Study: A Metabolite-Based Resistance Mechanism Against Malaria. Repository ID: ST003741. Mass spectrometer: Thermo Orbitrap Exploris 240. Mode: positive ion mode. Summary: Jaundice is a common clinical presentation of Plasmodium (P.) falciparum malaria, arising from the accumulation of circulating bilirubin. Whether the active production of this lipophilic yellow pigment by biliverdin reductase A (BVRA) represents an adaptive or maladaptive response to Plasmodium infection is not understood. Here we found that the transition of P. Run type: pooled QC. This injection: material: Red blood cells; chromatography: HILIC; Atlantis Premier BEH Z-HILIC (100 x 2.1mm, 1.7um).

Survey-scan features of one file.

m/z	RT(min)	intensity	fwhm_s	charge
332.1690	0.92	1.0e5	5	-
405.1649	0.92	8.4e4	7	-
272.2579	0.93	5.7e5	4	-
326.2167	0.93	4.8e5	5	-
391.1493	0.93	4.2e5	4	-
652.4100	0.93	4.1e5	5	-
440.3362	0.93	3.1e5	4	-
253.1641	0.93	3.1e5	5	-
238.1645	0.93	3.0e5	7	-
650.4378	0.93	2.6e5	5	-
226.1645	0.93	2.6e5	3	-
212.1641	0.93	2.5e5	4	-
696.4361	0.93	2.3e5	5	-
379.2480	0.93	1.8e5	6	-
254.1957	0.93	1.7e5	6	-
210.1696	0.93	1.4e5	3	-
328.2324	0.95	5.9e5	4	-
316.2112	0.95	5.8e5	3	-
314.1803	0.95	5.6e5	3	-
258.0968	0.95	4.9e5	4	-
170.1172	0.95	4.7e5	4	-
246.1696	0.95	4.6e5	5	-
200.2369	0.95	4.6e5	3	-
287.0803	0.95	4.5e5	4	-
594.3755	0.95	4.4e5	4	-
302.1017	0.95	4.2e5	6	-
363.1544	0.95	4.0e5	6	-
518.3207	0.95	3.6e5	4	-
703.5734	0.95	3.3e5	5	1
666.4327	0.95	3.3e5	4	-
139.1227	0.95	3.0e5	5	-
228.2318	0.95	2.8e5	3	-
606.3684	0.95	2.7e5	4	2
446.2588	0.95	2.5e5	4	-
122.0962	0.95	2.4e5	5	-
188.1277	0.95	2.4e5	4	-
165.1118	0.95	2.3e5	3	-
562.3420	0.95	2.3e5	4	-
125.1071	0.95	2.2e5	6	-
628.3819	0.95	2.1e5	5	2
